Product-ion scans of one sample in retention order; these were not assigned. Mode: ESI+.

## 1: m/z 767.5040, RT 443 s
374.3364 10
376.3063 8
391.3987 10
392.2667 100
648.5298 5
749.5911 11
750.5400 12

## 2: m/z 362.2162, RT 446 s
99.0518 14
111.1308 11
112.9932 14
115.1473 7
123.1260 15
157.1083 9
247.1994 11
278.2451 7
279.1180 8
292.2104 19
302.2673 7
304.3351 8
305.2802 8
306.1412 12
316.1464 8
330.1516 8
344.1843 62
345.1454 100

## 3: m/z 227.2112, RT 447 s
95.1149 5
99.1293 6
123.1366 5
127.1233 7
151.1411 7
153.1056 9
163.2117 4
165.1944 6
167.1463 5
169.0946 11
181.1075 10
191.2000 100
197.2220 5
209.1387 75
210.1989 58

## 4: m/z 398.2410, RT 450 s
283.1516 19
284.1702 14
323.3508 6
327.2823 11
328.2440 7
338.3156 18
340.2500 7
351.2639 7
353.3373 9
362.3052 9
363.2935 21
366.3131 12
371.2361 6
379.3694 9
380.3085 100
381.2511 80
383.3357 9
389.8239 11

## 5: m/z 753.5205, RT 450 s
133.0855 10
278.2188 4
376.2589 60
377.2618 100
378.2644 58
753.5102 5

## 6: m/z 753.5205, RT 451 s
376.2665 59
377.2618 100
378.2449 64
693.4873 11
736.4502 12

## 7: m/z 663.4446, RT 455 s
121.0644 19
131.0700 7
133.0856 100
147.0802 11
165.0907 31
177.1118 37
191.1059 9
209.1167 14
233.1894 42
259.2052 8
277.2156 96
321.2419 15
439.2010 11
491.2853 12
495.2645 78
551.3270 62
603.4121 9
607.3901 18

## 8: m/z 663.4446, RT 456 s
603.4500 76
607.4389 23
646.4466 100

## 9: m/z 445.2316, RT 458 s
185.1668 25
191.2437 19
235.2667 15
269.2975 16
313.2117 33
323.1709 15
357.1421 17
369.2888 16
371.4141 27
385.3016 25
387.2996 34
389.3678 14
399.3490 13
410.3580 12
426.4273 24
427.3266 100
428.3629 41
429.1792 72

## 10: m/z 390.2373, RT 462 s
223.1250 4
306.1543 100
307.1108 17
362.2202 5
372.2237 5
390.2427 10

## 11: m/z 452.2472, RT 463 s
99.0295 26
113.0178 35
123.1517 17
157.0921 8
351.2050 10
377.3227 9
378.2965 8
381.3115 16
392.4226 12
394.3059 20
407.2946 11
416.4872 9
417.3934 15
420.4425 11
433.3750 13
434.3476 100
435.2747 58
443.4547 14

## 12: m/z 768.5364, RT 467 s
200.0434 12
311.1823 9
353.3660 7
376.3224 40
377.2585 30
393.2904 60
394.3991 56
468.4507 20
485.1816 6
695.7881 11
709.4954 13
711.4715 12
716.3218 15
734.1936 23
737.5433 14
741.5380 12
751.7993 47
752.5594 100

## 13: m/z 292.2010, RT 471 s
131.0998 9
149.1706 9
169.1512 9
170.1075 5
179.1995 9
209.1458 100
210.1172 34
218.1935 6
219.2195 14
221.2341 12
222.2621 6
235.2333 12
236.1353 29
246.2282 6
250.2129 8
260.2011 7
274.2599 60
275.1748 64

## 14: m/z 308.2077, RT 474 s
115.0441 7
123.0458 5
151.1603 5
161.1075 5
193.1621 7
195.2108 14
207.1068 9
208.0954 8
221.0894 68
225.2497 7
235.1795 6
251.1556 16
253.1268 100
263.1475 11
273.1949 14
277.1275 46
281.1506 6
291.1920 93

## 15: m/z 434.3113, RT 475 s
111.9157 6
347.0499 5
376.2586 100
414.7680 7
434.3120 41

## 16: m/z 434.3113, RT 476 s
123.1427 4
332.1310 5
376.2483 100
383.2808 4
384.9046 5
416.3158 29
417.2795 12
425.6714 5

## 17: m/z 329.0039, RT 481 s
175.0248 11
176.9952 5
251.0187 49
252.9809 100
310.2184 4
311.2357 6

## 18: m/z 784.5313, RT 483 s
227.2663 10
393.3990 17
398.3055 14
408.2928 22
409.2552 77
469.0950 8
599.4432 12
647.4653 16
699.4224 7
707.1928 8
725.0234 7
726.4724 14
746.4934 10
748.5390 9
749.6260 18
754.9141 100
766.5228 35
767.4691 47

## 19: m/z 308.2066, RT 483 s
102.0909 10
140.1429 7
207.1124 100
224.1389 74
281.1171 6
290.1866 8

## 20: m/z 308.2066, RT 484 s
140.1201 5
207.1310 100
224.1129 46
225.1875 10
250.2527 7
252.1908 6
262.2911 4
272.2457 10
273.2558 4
280.2361 5
290.1894 47
291.1604 40
308.2083 6

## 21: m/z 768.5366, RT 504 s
308.2457 4
374.3262 5
376.3814 18
377.3509 6
392.3384 86
393.3021 100
441.2993 4
467.4463 9
468.3417 4
585.5450 7
649.5367 8
750.7858 20
751.6948 16

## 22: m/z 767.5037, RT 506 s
308.1959 4
374.2707 10
376.2888 9
392.2518 100
648.5881 5
737.2336 10
749.6924 10
750.6907 7

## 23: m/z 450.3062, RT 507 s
376.2710 18
377.3378 13
391.4167 5
392.2663 100
432.3131 20
433.2739 35

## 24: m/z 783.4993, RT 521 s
308.2816 4
374.2614 14
391.4568 15
392.3513 100
765.5186 9
766.5375 9
775.0703 5

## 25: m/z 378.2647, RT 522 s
115.1233 5
210.1211 6
266.1982 72
276.2081 10
277.2245 8
292.2451 20
294.2310 46
295.2515 24
303.2626 10
304.2699 11
308.1919 15
318.3868 4
320.2503 9
322.2820 6
333.2840 12
359.3340 12
360.3017 100
361.3155 11

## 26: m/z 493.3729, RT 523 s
102.1187 80
135.1350 5
209.1339 7
325.1532 8
374.2405 6
380.2647 11
381.2933 16
392.2075 100
415.1151 8
417.2461 5
419.4378 5
433.4124 7
434.3143 6
435.4457 15
448.3447 13
475.2558 48
476.3566 29
484.8724 7

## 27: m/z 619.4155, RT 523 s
121.0645 22
131.0699 6
133.0857 100
140.1431 8
147.0801 10
165.0908 39
177.1119 33
191.1065 8
209.1170 18
221.1382 7
233.1895 40
259.2051 8
277.2157 92
321.2413 17
359.2071 5
447.2577 23
507.3877 6
559.3831 15

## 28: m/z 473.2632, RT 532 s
283.0510 6
357.1931 4
359.1678 6
360.2224 10
361.2681 7
387.1893 5
408.7136 13
415.3405 6
417.2623 11
455.3474 19
456.3279 12
464.8202 100

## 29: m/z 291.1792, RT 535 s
149.1798 14
151.1404 8
177.1241 5
179.0556 26
193.1770 4
207.2152 6
221.2202 23
231.1805 5
235.0574 100
245.1322 9
249.2665 8
263.2654 7
273.2107 87
274.1483 5

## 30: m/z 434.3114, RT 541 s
209.2482 7
210.1727 9
225.1590 8
227.2344 4
308.2879 5
334.7888 32
350.2308 26
371.2304 6
374.3998 8
376.2639 24
384.8152 6
389.2404 8
392.4292 5
399.2950 7
402.2527 5
416.3497 100
417.2430 36
425.8414 6

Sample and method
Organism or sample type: Homo sapiens
Instrument: LTQ Orbitrap Velos
Sample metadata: extract: MPLEx chloroform phase (lipids); method: lipidomics, positive mode, HSS T3 column, LTQ Orbitrap Velos; time: 0 h; treatment: mock infection; material: primary human microvascular endothelial cells
Project: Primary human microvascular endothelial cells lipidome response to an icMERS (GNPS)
